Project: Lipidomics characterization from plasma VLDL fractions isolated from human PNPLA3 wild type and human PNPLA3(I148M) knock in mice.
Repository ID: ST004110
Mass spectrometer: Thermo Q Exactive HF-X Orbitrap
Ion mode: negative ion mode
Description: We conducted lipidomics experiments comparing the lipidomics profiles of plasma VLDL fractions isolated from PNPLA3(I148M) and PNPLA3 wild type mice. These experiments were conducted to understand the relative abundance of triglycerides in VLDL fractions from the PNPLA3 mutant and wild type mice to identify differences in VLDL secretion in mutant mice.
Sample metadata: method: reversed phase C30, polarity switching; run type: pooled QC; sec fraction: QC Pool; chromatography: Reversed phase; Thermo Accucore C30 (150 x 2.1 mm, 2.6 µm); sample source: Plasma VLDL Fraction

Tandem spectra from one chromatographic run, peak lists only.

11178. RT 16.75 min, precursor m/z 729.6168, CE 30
59.0852 (97), 60.0727 (93), 65.8827 (89), 94.9817 (89), 95.0421 (93), 95.9198 (94), 165.0937 (98), 188.1460 (100), 257.7482 (94)

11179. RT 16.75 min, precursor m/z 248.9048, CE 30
112.9844 (78), 154.9729 (100)

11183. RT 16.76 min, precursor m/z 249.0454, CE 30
112.9845 (80), 154.9729 (100)

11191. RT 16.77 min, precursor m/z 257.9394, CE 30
76.9264 (1), 102.8619 (1), 112.9846 (1), 122.9817 (1), 128.0092 (4), 133.1723 (1), 144.0764 (1), 145.9408 (2), 148.9049 (1), 168.0702 (1), 215.1152 (1), 224.1175 (2), 257.9393 (100)

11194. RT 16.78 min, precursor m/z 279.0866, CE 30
84.9314 (14), 115.0500 (13), 118.9916 (21), 120.1342 (11), 128.0091 (73), 215.1146 (100), 223.7805 (35), 243.1099 (74)

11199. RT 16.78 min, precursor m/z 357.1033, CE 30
68.9945 (24), 112.9845 (100), 221.9986 (1)

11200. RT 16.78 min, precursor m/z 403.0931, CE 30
57.9499 (4), 58.9681 (4), 63.9618 (4), 80.9019 (4), 84.9220 (4), 100.9325 (71), 112.9844 (6), 115.9196 (100), 138.1060 (4), 158.9747 (72), 365.8962 (5)

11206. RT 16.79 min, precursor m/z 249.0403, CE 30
112.9845 (83), 154.9729 (100)

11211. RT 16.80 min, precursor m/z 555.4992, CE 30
65.9920 (13), 66.0169 (13), 75.9084 (15), 93.0165 (100), 99.9460 (13), 129.8949 (13), 155.1429 (13), 175.9233 (13), 221.2543 (94), 245.2698 (12), 333.8768 (13), 334.1826 (12), 348.7719 (13), 555.4991 (78)

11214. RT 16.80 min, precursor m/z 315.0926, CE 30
68.9945 (24), 84.9892 (1), 91.0209 (3), 93.0180 (1), 97.9626 (1), 112.9845 (100), 113.0348 (1), 154.9732 (3), 201.0988 (2), 281.0956 (1)

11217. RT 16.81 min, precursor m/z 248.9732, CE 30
112.9845 (1), 154.9730 (1), 248.9734 (100)

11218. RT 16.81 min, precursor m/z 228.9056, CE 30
68.9945 (26), 87.0552 (1), 112.9845 (100), 113.0345 (1), 115.0501 (1), 196.9154 (6), 228.9055 (4)

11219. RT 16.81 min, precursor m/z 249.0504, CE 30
112.9845 (97), 154.9729 (100)

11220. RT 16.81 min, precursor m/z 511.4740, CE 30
61.0052 (16), 66.0977 (18), 72.9918 (42), 75.0076 (51), 90.8957 (17), 91.0207 (26), 94.9245 (16), 112.9843 (20), 121.8861 (18), 137.9749 (17), 356.7274 (17), 398.9568 (18), 511.4731 (100)

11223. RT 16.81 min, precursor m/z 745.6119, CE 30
64.9115 (26), 99.0689 (29), 104.0503 (30), 199.8550 (31), 223.1382 (100), 281.1169 (34), 469.2494 (29), 700.1620 (33), 704.0541 (38)

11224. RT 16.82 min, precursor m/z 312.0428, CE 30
65.9868 (2), 65.9891 (2), 68.9945 (12), 88.0118 (2), 94.9065 (2), 112.9845 (100), 125.8965 (1), 147.0525 (2), 175.8041 (2), 202.0512 (2), 223.1567 (2), 224.8036 (5)

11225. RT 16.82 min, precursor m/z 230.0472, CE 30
68.9945 (32), 69.9979 (5), 87.0552 (2), 99.9248 (1), 112.9846 (100), 113.0348 (1), 113.9880 (44), 114.0381 (1), 115.0504 (2), 118.0038 (2), 144.9639 (1), 181.8971 (2), 185.9255 (2), 185.9462 (1), 197.9158 (13)

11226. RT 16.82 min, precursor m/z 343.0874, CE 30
68.9945 (28), 112.9845 (100), 116.0584 (4), 116.1585 (4), 157.9961 (4)

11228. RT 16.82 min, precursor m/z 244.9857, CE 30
112.9845 (2), 118.9231 (8), 180.9888 (100), 221.7821 (4)

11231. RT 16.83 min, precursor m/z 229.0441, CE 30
68.9945 (28), 87.0552 (1), 112.9845 (100), 113.0344 (2), 115.0501 (2), 182.9880 (1), 196.9155 (7)

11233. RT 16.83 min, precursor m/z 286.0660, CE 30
52.0190 (2), 68.9945 (25), 94.0551 (2), 104.9814 (2), 106.9852 (6), 112.9845 (100), 170.0567 (2), 183.9127 (10), 194.2222 (2), 208.8992 (2), 217.9790 (6), 219.0710 (2), 250.8847 (2), 256.9635 (2), 278.1506 (2)

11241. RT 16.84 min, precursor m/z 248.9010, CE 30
112.9845 (73), 154.9729 (100)

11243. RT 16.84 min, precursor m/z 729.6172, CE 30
66.0056 (91), 66.0127 (78), 66.0478 (76), 85.9166 (77), 113.0672 (83), 195.0856 (72), 202.0571 (79), 239.0750 (80), 316.9568 (92), 464.2321 (97), 503.7260 (81), 614.0579 (100)

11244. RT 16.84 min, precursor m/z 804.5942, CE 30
65.8827 (47), 65.9481 (48), 85.9330 (35), 106.8538 (43), 115.8553 (41), 176.8127 (45), 196.0900 (38), 200.8416 (38), 204.2287 (38), 209.9616 (43), 224.7766 (99), 283.2433 (95), 285.3267 (37), 327.2337 (100), 354.3400 (44), 445.4235 (41)

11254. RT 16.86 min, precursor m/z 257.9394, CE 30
69.9797 (1), 81.8759 (1), 102.1075 (1), 112.9846 (1), 128.0091 (4), 144.0769 (1), 145.9408 (2), 187.1193 (1), 221.1260 (5), 221.1391 (2), 257.9393 (100)

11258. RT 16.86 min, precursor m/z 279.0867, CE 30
53.0279 (11), 112.9846 (22), 115.0503 (27), 118.9914 (13), 128.0089 (61), 164.1254 (12), 215.1149 (100), 223.7771 (45), 243.1103 (48), 276.3339 (13)

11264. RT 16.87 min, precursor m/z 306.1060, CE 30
61.9871 (100), 116.9570 (3), 125.8283 (3), 139.0827 (3), 223.2114 (7), 223.2251 (6)

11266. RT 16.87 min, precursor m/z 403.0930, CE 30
77.9876 (3), 86.0680 (3), 100.9325 (69), 107.8585 (3), 112.9843 (7), 115.9196 (100), 158.9747 (64), 338.7179 (4), 373.3317 (4)

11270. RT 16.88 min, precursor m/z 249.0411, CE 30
112.9845 (74), 154.9728 (100)

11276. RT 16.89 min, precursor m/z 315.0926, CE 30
68.9945 (25), 112.9845 (100), 154.9734 (1), 201.0998 (2)
